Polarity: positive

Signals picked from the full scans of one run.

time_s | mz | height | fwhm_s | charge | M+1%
251 | 645.733 | 1.3e5 | 2 | - | -
251 | 639.224 | 1.0e5 | 2 | - | -
251 | 645.077 | 9.9e4 | 2 | - | -
251 | 646.727 | 8.6e4 | 3 | 2 | 52
251 | 646.562 | 7.5e4 | 2 | 3 | 60
251 | 644.906 | 7.2e4 | 2 | 3 | 97
251 | 556.772 | 7.2e4 | 2 | - | -
251 | 646.078 | 6.9e4 | 2 | - | -
251 | 653.071 | 1.1e5 | 2 | 3 | 62
251 | 652.245 | 7.8e4 | 2 | 3 | 74
251 | 568.785 | 7.6e4 | 3 | 1 | 53
251 | 659.750 | 6.4e4 | 2 | 3 | 63
251 | 653.899 | 6.2e4 | 2 | 3 | 85
251 | 659.586 | 7.5e4 | 2 | 2 | 54
251 | 660.406 | 7.4e4 | 2 | 3 | 85
251 | 667.091 | 6.9e4 | 2 | - | -
251 | 568.640 | 6.8e4 | 2 | - | -
251 | 569.498 | 6.6e4 | 2 | - | -
251 | 575.786 | 6.3e4 | 2 | - | -
252 | 667.915 | 8.0e4 | 2 | 1 | 38
252 | 667.746 | 7.7e4 | 3 | 3 | 69
252 | 575.638 | 7.2e4 | 2 | - | -
252 | 581.367 | 6.4e4 | 2 | - | -
252 | 581.929 | 6.9e4 | 1 | - | -
252 | 675.255 | 6.5e4 | 2 | - | -
252 | 593.946 | 7.1e4 | 2 | 1 | 35
256 | 246.244 | 1.3e5 | 2 | 1 | 13
257 | 435.167 | 1.7e5 | 3 | 1 | 17
257 | 187.127 | 1.3e5 | 2 | 1 | 9
262 | 716.456 | 7.9e4 | 2 | 1 | 33
264 | 261.110 | 1.3e5 | 3 | 1 | 11
271 | 214.919 | 9.6e5 | 1 | 1 | 4
271 | 84.960 | 8.7e5 | 1 | - | -
271 | 232.929 | 8.5e4 | 1 | - | -
280 | 158.154 | 1.2e5 | 3 | 1 | 8
294 | 274.273 | 4.3e5 | 3 | 1 | 14
294 | 274.276 | 4.3e5 | 2 | 1 | 14
297 | 290.270 | 9.0e4 | 2 | 1 | 15
298 | 616.177 | 1.1e5 | 3 | 1 | 32
301 | 214.919 | 9.9e5 | 1 | 1 | 4
301 | 84.960 | 8.7e5 | 1 | - | -
301 | 232.930 | 8.7e4 | 1 | - | -
303 | 125.987 | 1.8e5 | 106 | - | -
307 | 242.285 | 2.1e5 | 3 | 1 | 13
327 | 459.245 | 8.7e5 | 3 | 1 | 18
327 | 475.221 | 1.8e5 | 3 | 1 | 18
329 | 413.337 | 6.5e4 | 2 | 1 | 24
331 | 214.919 | 9.3e5 | 1 | 1 | 4
331 | 84.960 | 8.2e5 | 1 | - | -
337 | 354.284 | 9.5e4 | 3 | 1 | 15
337 | 359.239 | 8.1e4 | 3 | 1 | 14
337 | 337.105 | 2.4e5 | 3 | 1 | 15
338 | 468.310 | 2.3e5 | 3 | 1 | 18
343 | 282.281 | 5.6e5 | 3 | 1 | 13
345 | 289.143 | 7.6e4 | 3 | 1 | 14
347 | 452.278 | 9.6e4 | 3 | 1 | 18
348 | 494.326 | 5.7e5 | 3 | 1 | 17
349 | 372.309 | 8.1e4 | 3 | 1 | 20
351 | 299.221 | 1.3e5 | 3 | 1 | 13
355 | 520.341 | 1.4e5 | 3 | 1 | 21
358 | 482.324 | 1.5e5 | 3 | 1 | 19
359 | 568.337 | 8.0e4 | 3 | 1 | 27
360 | 478.294 | 2.8e5 | 3 | 1 | 18
360 | 502.293 | 9.2e4 | 3 | 1 | 21
361 | 214.919 | 9.4e5 | 1 | 1 | 4
361 | 84.960 | 8.4e5 | 1 | - | -
361 | 232.930 | 8.5e4 | 1 | - | -
361 | 520.341 | 2.3e6 | 3 | 1 | 20
361 | 542.319 | 3.8e5 | 2 | 1 | 21
361 | 279.647 | 3.5e5 | 3 | 2 | 25
361 | 544.340 | 2.8e5 | 3 | 1 | 21
361 | 520.570 | 9.4e4 | 3 | 1 | 16
362 | 104.107 | 1.3e5 | 4 | 1 | 4
367 | 424.342 | 9.6e4 | 3 | 1 | 21
370 | 496.339 | 1.2e6 | 3 | 1 | 17
370 | 518.322 | 1.9e5 | 3 | 1 | 19
370 | 267.648 | 1.7e5 | 3 | 2 | 22
370 | 104.106 | 8.7e4 | 5 | - | -
374 | 478.321 | 6.8e4 | 3 | 1 | 28
376 | 269.210 | 9.8e4 | 3 | 1 | 12
376 | 546.353 | 9.6e4 | 3 | 1 | 23
376 | 313.235 | 2.6e5 | 3 | 1 | 14
376 | 752.515 | 8.7e4 | 3 | 1 | 34
377 | 708.487 | 1.8e5 | 3 | 1 | 30
377 | 476.274 | 1.6e5 | 3 | 1 | 17
377 | 246.623 | 1.5e5 | 3 | 2 | 20
377 | 492.240 | 9.4e4 | 2 | 1 | 15
377 | 449.197 | 7.2e4 | 3 | 1 | 16
377 | 454.295 | 2.0e6 | 3 | 1 | 15
377 | 436.282 | 1.7e5 | 3 | 1 | 17
377 | 454.509 | 8.8e4 | 3 | 1 | 8
378 | 494.290 | 2.1e5 | 2 | 2 | 49
378 | 664.462 | 2.2e5 | 4 | 1 | 30
378 | 669.418 | 6.5e4 | 3 | 1 | 30
379 | 496.347 | 7.3e6 | 4 | - | -
379 | 497.345 | 4.2e6 | 4 | 1 | 17
379 | 496.567 | 1.1e6 | 3 | 1 | 21
379 | 991.672 | 5.8e5 | 2 | 1 | 47
379 | 496.741 | 4.3e5 | 3 | 1 | 37
379 | 496.854 | 3.5e5 | 3 | - | -
379 | 599.439 | 2.5e5 | 2 | 1 | 23
379 | 497.858 | 2.1e5 | 3 | - | -
379 | 497.963 | 1.5e5 | 3 | - | -
379 | 518.322 | 2.3e6 | 4 | 1 | 19
379 | 267.648 | 1.9e6 | 4 | 2 | 22
379 | 515.317 | 1.1e6 | 3 | 2 | 49
379 | 762.981 | 2.5e5 | 3 | 2 | 79
379 | 478.330 | 2.3e5 | 3 | 1 | 19
379 | 534.292 | 1.7e5 | 4 | 1 | 21
379 | 507.323 | 1.2e5 | 3 | 2 | 58
379 | 459.249 | 1.0e5 | 4 | 1 | 18
379 | 518.555 | 9.4e4 | 4 | - | -
379 | 625.393 | 8.0e4 | 3 | 1 | 27
379 | 580.292 | 2.6e5 | 4 | - | -
379 | 276.650 | 7.9e4 | 3 | 2 | 27
380 | 620.435 | 3.1e5 | 4 | 1 | 26
380 | 480.310 | 8.8e4 | 3 | 1 | 20
380 | 581.367 | 9.2e4 | 3 | 1 | 26
381 | 576.409 | 4.5e5 | 3 | 1 | 23
381 | 522.355 | 4.0e5 | 3 | 1 | 18
381 | 532.387 | 4.7e5 | 3 | 1 | 20
381 | 104.106 | 1.3e5 | 8 | 1 | 5
381 | 544.337 | 6.9e4 | 2 | 1 | 21
381 | 400.344 | 8.6e5 | 3 | 1 | 17
381 | 537.342 | 1.2e5 | 3 | 1 | 21
382 | 488.357 | 3.0e5 | 3 | 1 | 21
382 | 493.312 | 2.0e5 | 3 | 1 | 20
382 | 444.332 | 1.4e5 | 3 | 1 | 20
382 | 421.233 | 6.8e4 | 3 | 1 | 15
383 | 449.289 | 2.0e5 | 3 | 1 | 20
383 | 405.261 | 2.1e5 | 3 | 1 | 17
383 | 361.235 | 1.3e5 | 3 | 1 | 18
383 | 125.987 | 1.1e5 | 6 | - | -
386 | 259.634 | 2.1e5 | 3 | 2 | 23
386 | 475.213 | 1.8e5 | 3 | - | -
386 | 518.257 | 1.4e5 | 3 | 1 | 16
386 | 502.292 | 2.9e5 | 3 | 1 | 17
386 | 339.291 | 1.7e5 | 3 | 1 | 18
386 | 480.531 | 1.5e5 | 3 | 1 | 19
387 | 480.310 | 3.2e6 | 3 | 1 | 22
387 | 462.298 | 2.1e5 | 3 | 1 | 18
387 | 520.307 | 1.2e5 | 3 | 2 | 47
387 | 426.359 | 6.8e5 | 3 | 1 | 20
388 | 478.276 | 8.0e4 | 3 | 2 | 43
388 | 544.337 | 1.5e6 | 5 | 1 | 22
388 | 541.333 | 8.7e4 | 3 | 2 | 53
388 | 522.359 | 5.5e6 | 5 | 1 | 49
388 | 280.657 | 5.9e5 | 4 | 2 | 23
388 | 522.589 | 4.8e5 | 3 | 1 | 17
388 | 522.771 | 1.6e5 | 3 | 1 | 37
388 | 522.883 | 1.1e5 | 3 | - | -
388 | 541.329 | 9.0e4 | 3 | 2 | 52
388 | 523.886 | 7.1e4 | 3 | - | -
388 | 606.307 | 6.6e4 | 5 | 1 | 25
389 | 438.301 | 4.7e6 | 4 | 1 | 26
389 | 438.511 | 2.9e5 | 4 | 1 | 20
389 | 499.302 | 2.1e5 | 2 | 2 | 49
389 | 438.678 | 1.2e5 | 3 | 1 | 39
389 | 560.312 | 8.3e4 | 5 | 1 | 20
389 | 438.783 | 7.2e4 | 3 | - | -
389 | 266.284 | 7.0e4 | 4 | 1 | 18
389 | 482.362 | 5.1e5 | 3 | 1 | 19
389 | 460.281 | 3.2e5 | 4 | 1 | 16
389 | 238.627 | 2.2e5 | 4 | 2 | 20
389 | 433.203 | 1.4e5 | 4 | 1 | 16
389 | 476.247 | 1.2e5 | 3 | 1 | 17
389 | 504.344 | 1.1e5 | 4 | 1 | 21
389 | 457.270 | 8.2e4 | 3 | 2 | 44
390 | 502.314 | 7.2e4 | 2 | - | -
391 | 84.959 | 8.3e5 | 1 | - | -
393 | 383.205 | 2.5e5 | 3 | 1 | 15
397 | 251.636 | 8.1e4 | 4 | 2 | 24
397 | 464.315 | 1.8e6 | 4 | 1 | 19
397 | 358.367 | 1.7e5 | 3 | 1 | 20
397 | 486.295 | 1.1e5 | 4 | 1 | 18
397 | 459.219 | 8.7e4 | 4 | 1 | 18
397 | 464.531 | 7.9e4 | 4 | 1 | 11
398 | 508.378 | 1.5e5 | 3 | 1 | 21
399 | 548.373 | 2.4e5 | 3 | 1 | 22
399 | 468.310 | 1.1e5 | 3 | 1 | 17
399 | 368.352 | 6.4e4 | 3 | 1 | 22
401 | 510.356 | 3.3e5 | 3 | 1 | 20
401 | 125.986 | 9.8e4 | 30 | - | -
403 | 327.252 | 4.8e5 | 3 | 1 | 12
403 | 283.223 | 1.7e5 | 3 | 1 | 13
404 | 452.313 | 1.5e5 | 4 | 1 | 17
408 | 490.327 | 6.5e4 | 3 | 1 | 23
411 | 428.373 | 6.1e5 | 3 | 1 | 20
411 | 452.313 | 2.8e5 | 3 | 1 | 18
413 | 341.306 | 1.1e5 | 3 | 1 | 19
413 | 482.324 | 1.7e5 | 3 | 1 | 19
414 | 454.388 | 1.1e5 | 3 | 1 | 24
415 | 524.372 | 2.9e5 | 3 | 1 | 20
420 | 425.215 | 2.1e5 | 3 | 1 | 17
420 | 782.565 | 9.8e4 | 2 | 1 | 37
421 | 84.959 | 7.4e5 | 1 | - | -
421 | 260.641 | 2.5e5 | 3 | 2 | 23
421 | 501.298 | 1.5e5 | 3 | 2 | 45
421 | 520.273 | 1.4e5 | 3 | 1 | 18
421 | 477.230 | 1.0e5 | 3 | 1 | 17
422 | 504.307 | 7.6e5 | 4 | 1 | 18
422 | 464.315 | 5.4e5 | 4 | 1 | 18
422 | 341.307 | 3.8e5 | 3 | 1 | 17
422 | 482.547 | 2.8e5 | 4 | 1 | 22
422 | 482.725 | 1.2e5 | 4 | - | -
422 | 482.834 | 8.6e4 | 3 | 1 | 47
422 | 482.326 | 3.8e6 | 5 | 1 | 35
423 | 522.322 | 1.9e5 | 3 | 2 | 50
423 | 524.376 | 5.0e6 | 5 | 1 | 55
423 | 524.603 | 5.2e5 | 3 | 1 | 19
423 | 524.786 | 2.1e5 | 3 | 1 | 39
423 | 524.902 | 1.6e5 | 3 | - | -
423 | 525.901 | 1.0e5 | 3 | - | -
423 | 506.359 | 7.8e4 | 3 | 1 | 23
423 | 526.042 | 6.6e4 | 3 | - | -
423 | 546.353 | 2.6e6 | 4 | 1 | 23
423 | 562.328 | 1.4e5 | 4 | 1 | 22
423 | 282.164 | 1.1e5 | 4 | - | -
424 | 543.344 | 1.3e5 | 3 | 2 | 53
424 | 546.592 | 1.1e5 | 4 | 1 | 9
424 | 487.278 | 9.8e4 | 4 | - | -
424 | 608.324 | 7.4e4 | 4 | 1 | 25
425 | 104.106 | 1.2e5 | 7 | 1 | 4
428 | 508.341 | 2.2e5 | 3 | 1 | 20
429 | 572.368 | 8.0e4 | 4 | 1 | 25
429 | 550.388 | 4.8e5 | 3 | 1 | 22
433 | 303.232 | 2.2e5 | 3 | 1 | 17
433 | 782.565 | 1.5e5 | 6 | 1 | 36
433 | 725.556 | 9.4e4 | 5 | 1 | 36
433 | 735.419 | 1.0e5 | 3 | 1 | 36
433 | 488.312 | 8.0e5 | 3 | 1 | 15
433 | 466.549 | 3.5e5 | 3 | 1 | 17
433 | 252.643 | 1.3e5 | 4 | 2 | 23
433 | 466.721 | 1.3e5 | 4 | - | -
433 | 294.315 | 9.1e4 | 3 | 1 | 18
433 | 466.828 | 9.1e4 | 3 | - | -
433 | 504.280 | 8.6e4 | 4 | 1 | 20
433 | 485.302 | 7.4e4 | 3 | 2 | 47
434 | 466.332 | 4.2e6 | 5 | 1 | 38
434 | 456.404 | 2.1e5 | 3 | 1 | 23
434 | 508.377 | 1.7e5 | 3 | 1 | 22
435 | 510.391 | 2.4e5 | 3 | 1 | 19
435 | 532.378 | 1.3e5 | 4 | 1 | 20
435 | 482.420 | 6.5e4 | 2 | 1 | 26
436 | 526.314 | 1.6e5 | 9 | 1 | 19
439 | 492.345 | 2.6e5 | 3 | 1 | 18
445 | 492.345 | 1.1e5 | 4 | - | -
447 | 373.210 | 1.0e5 | 3 | 1 | 18
448 | 329.246 | 1.3e6 | 3 | 1 | 16
448 | 367.194 | 1.6e5 | 3 | 1 | 17
448 | 311.236 | 7.7e4 | 3 | 1 | 19
448 | 385.167 | 7.1e4 | 3 | 1 | 22
450 | 84.960 | 7.0e5 | 1 | - | -
452 | 237.222 | 8.7e4 | 3 | 1 | 15
453 | 742.496 | 4.9e5 | 2 | 1 | 35
453 | 735.398 | 8.4e5 | 3 | 1 | 32
453 | 714.469 | 6.7e5 | 2 | 1 | 37
453 | 473.193 | 5.5e5 | 2 | 1 | 18
453 | 307.130 | 1.7e5 | 2 | 1 | 14
454 | 719.696 | 3.0e5 | 3 | 1 | 22
454 | 719.801 | 1.2e5 | 2 | - | -
454 | 719.910 | 1.1e5 | 3 | 1 | 26
454 | 720.042 | 8.0e4 | 3 | 1 | 53
454 | 719.426 | 4.2e6 | 4 | 1 | 62
454 | 741.403 | 9.4e4 | 2 | - | -
455 | 717.409 | 6.4e5 | 2 | 1 | 35
455 | 287.239 | 3.8e5 | 3 | - | -
455 | 703.572 | 2.7e5 | 33 | 1 | 33
455 | 343.196 | 1.4e5 | 3 | 1 | 17
455 | 305.565 | 6.7e4 | 3 | 1 | 29
455 | 305.248 | 3.2e6 | 3 | 1 | 21
455 | 782.565 | 7.3e5 | 3 | 1 | 38
455 | 760.582 | 5.7e5 | 42 | 1 | 36
455 | 808.581 | 2.2e5 | 3 | 1 | 38
455 | 786.599 | 1.8e5 | 41 | 1 | 35
455 | 780.551 | 1.7e5 | 3 | 1 | 36
455 | 361.166 | 1.6e5 | 4 | 1 | 20
455 | 349.211 | 1.4e5 | 4 | 1 | 16
455 | 758.567 | 1.3e5 | 42 | 1 | 34
455 | 269.227 | 1.2e5 | 3 | - | -
457 | 368.426 | 1.4e5 | 3 | 1 | 21
457 | 313.274 | 6.4e4 | 3 | 1 | 18
459 | 331.264 | 3.7e5 | 2 | 1 | 18
461 | 263.237 | 7.8e5 | 3 | 1 | 14
461 | 782.565 | 1.5e6 | 3 | 1 | 40
461 | 725.554 | 5.9e5 | 3 | 1 | 33
461 | 808.582 | 4.9e5 | 3 | 1 | 39
461 | 780.551 | 3.8e5 | 3 | 1 | 36
461 | 810.596 | 2.0e5 | 3 | 1 | 30
461 | 245.227 | 1.8e5 | 3 | 1 | 14
461 | 337.169 | 1.7e5 | 4 | 1 | 17
461 | 806.564 | 1.2e5 | 3 | 1 | 36
461 | 832.578 | 6.3e4 | 3 | 1 | 43
463 | 339.291 | 6.2e4 | 3 | 1 | 21
464 | 313.275 | 1.6e5 | 3 | 1 | 16
468 | 282.222 | 1.8e5 | 3 | 1 | 17
469 | 339.291 | 1.4e5 | 3 | 1 | 17
469 | 357.300 | 8.1e4 | 3 | 1 | 21
471 | 307.264 | 1.5e5 | 3 | 1 | 16
477 | 139.988 | 1.0e5 | 25 | - | -
479 | 494.362 | 6.3e5 | 4 | 1 | 18
479 | 516.344 | 1.7e5 | 4 | 1 | 20
481 | 333.280 | 6.4e4 | 3 | 1 | 20
481 | 520.378 | 1.6e5 | 4 | 1 | 22
481 | 406.330 | 1.6e5 | 6 | 1 | 20
481 | 338.342 | 9.9e4 | 5 | 1 | 20
484 | 198.185 | 7.9e4 | 87 | - | -
489 | 782.565 | 2.4e6 | 3 | 1 | 41
489 | 808.582 | 7.6e5 | 3 | 1 | 37
489 | 725.554 | 7.1e5 | 3 | 1 | 31
489 | 780.551 | 5.5e5 | 3 | 1 | 39
489 | 810.594 | 2.4e5 | 3 | 1 | 30
489 | 806.564 | 1.7e5 | 3 | 1 | 37
489 | 782.851 | 9.2e4 | 3 | 1 | 13
489 | 832.580 | 8.9e4 | 3 | 1 | 37
489 | 768.575 | 7.1e4 | 3 | 1 | 32
489 | 756.550 | 6.9e4 | 3 | 1 | 29
489 | 754.536 | 6.6e4 | 3 | 1 | 32
492 | 196.171 | 2.2e5 | 90 | 1 | 11
492 | 310.311 | 6.2e4 | 3 | 1 | 19
515 | 413.266 | 6.6e5 | 4 | 1 | 19
515 | 391.283 | 7.1e4 | 4 | 1 | 23
525 | 338.342 | 5.3e5 | 3 | 1 | 18
573 | 553.390 | 1.3e5 | 3 | 1 | 27
573 | 531.410 | 6.4e4 | 4 | - | -
612 | 429.373 | 7.2e4 | 5 | - | -
635 | 144.982 | 1.9e6 | 2 | 1 | 3
635 | 103.956 | 1.2e6 | 2 | 1 | 1
635 | 124.088 | 5.1e5 | 6 | - | -
635 | 493.312 | 1.1e5 | 2 | 1 | 21
635 | 537.342 | 9.7e4 | 2 | 1 | 23
635 | 449.288 | 9.4e4 | 3 | 1 | 19
635 | 413.266 | 8.6e4 | 2 | 1 | 21
635 | 581.367 | 7.8e4 | 2 | - | -
635 | 405.261 | 6.8e4 | 3 | 1 | 19
636 | 850.552 | 5.7e5 | 1 | 1 | 35
636 | 876.569 | 2.7e5 | 2 | 1 | 37
636 | 247.167 | 1.5e5 | 1 | - | -
636 | 824.550 | 1.4e5 | 1 | - | -
636 | 878.581 | 1.1e5 | 1 | - | -
636 | 349.184 | 8.6e4 | 2 | 1 | 13
636 | 230.141 | 8.0e4 | 5 | - | -
636 | 782.570 | 3.5e6 | 2 | 1 | 41
636 | 808.582 | 1.7e6 | 2 | 1 | 36
636 | 810.596 | 7.8e5 | 2 | 1 | 27
636 | 756.551 | 2.1e5 | 1 | - | -
636 | 798.541 | 1.9e5 | 1 | 1 | 34
636 | 834.593 | 1.5e5 | 2 | 1 | 34
636 | 782.849 | 1.3e5 | 1 | - | -
636 | 727.568 | 7.0e4 | 1 | - | -
636 | 768.576 | 6.4e4 | 2 | - | -
636 | 786.600 | 2.7e6 | 2 | 1 | 41
636 | 788.615 | 1.1e6 | 2 | 1 | 29
636 | 214.918 | 4.1e5 | 2 | - | -
636 | 734.570 | 3.6e5 | 2 | 1 | 32
636 | 812.613 | 2.4e5 | 2 | - | -
636 | 760.863 | 2.2e5 | 2 | - | -
636 | 774.624 | 1.2e5 | 2 | 1 | 37
636 | 703.574 | 1.2e5 | 2 | 1 | 46
636 | 780.552 | 1.2e5 | 2 | 1 | 34
636 | 796.615 | 9.2e4 | 2 | 1 | 35
636 | 239.966 | 8.6e4 | 2 | - | -
636 | 786.882 | 8.3e4 | 1 | - | -
636 | 806.568 | 8.1e4 | 2 | 1 | 38
636 | 760.586 | 6.0e6 | 2 | 1 | 35
636 | 399.770 | 4.2e5 | 2 | 2 | 44
636 | 412.776 | 2.0e5 | 2 | 2 | 50
636 | 478.330 | 1.7e5 | 2 | 1 | 24
636 | 705.587 | 1.5e5 | 2 | 1 | 33
636 | 758.566 | 1.2e5 | 2 | - | -
636 | 413.783 | 9.5e4 | 2 | 2 | 37
636 | 506.359 | 8.6e4 | 2 | 1 | 28
636 | 814.634 | 7.7e4 | 1 | - | -
636 | 504.343 | 7.4e4 | 2 | 1 | 25
637 | 139.987 | 3.4e5 | 3 | 1 | 5
637 | 98.961 | 6.6e4 | 3 | - | -
637 | 137.987 | 8.2e4 | 5 | 1 | 15
638 | 124.086 | 6.5e4 | 6 | - | -
639 | 128.951 | 2.1e5 | 39 | 1 | 3
641 | 158.962 | 8.9e4 | 15 | - | -
641 | 97.991 | 7.3e4 | 14 | - | -
642 | 130.967 | 3.3e5 | 14 | - | -
642 | 125.987 | 2.7e5 | 15 | - | -
655 | 113.964 | 4.1e5 | 37 | - | -
655 | 154.989 | 7.3e4 | 31 | - | -
660 | 214.920 | 9.6e5 | 1 | 1 | 4
660 | 84.960 | 8.5e5 | 1 | - | -
660 | 298.044 | 7.9e4 | 2 | - | -
665 | 141.960 | 3.4e5 | 41 | - | -
690 | 84.960 | 9.4e5 | 1 | 1 | 1
690 | 298.045 | 1.0e5 | 1 | 1 | 14
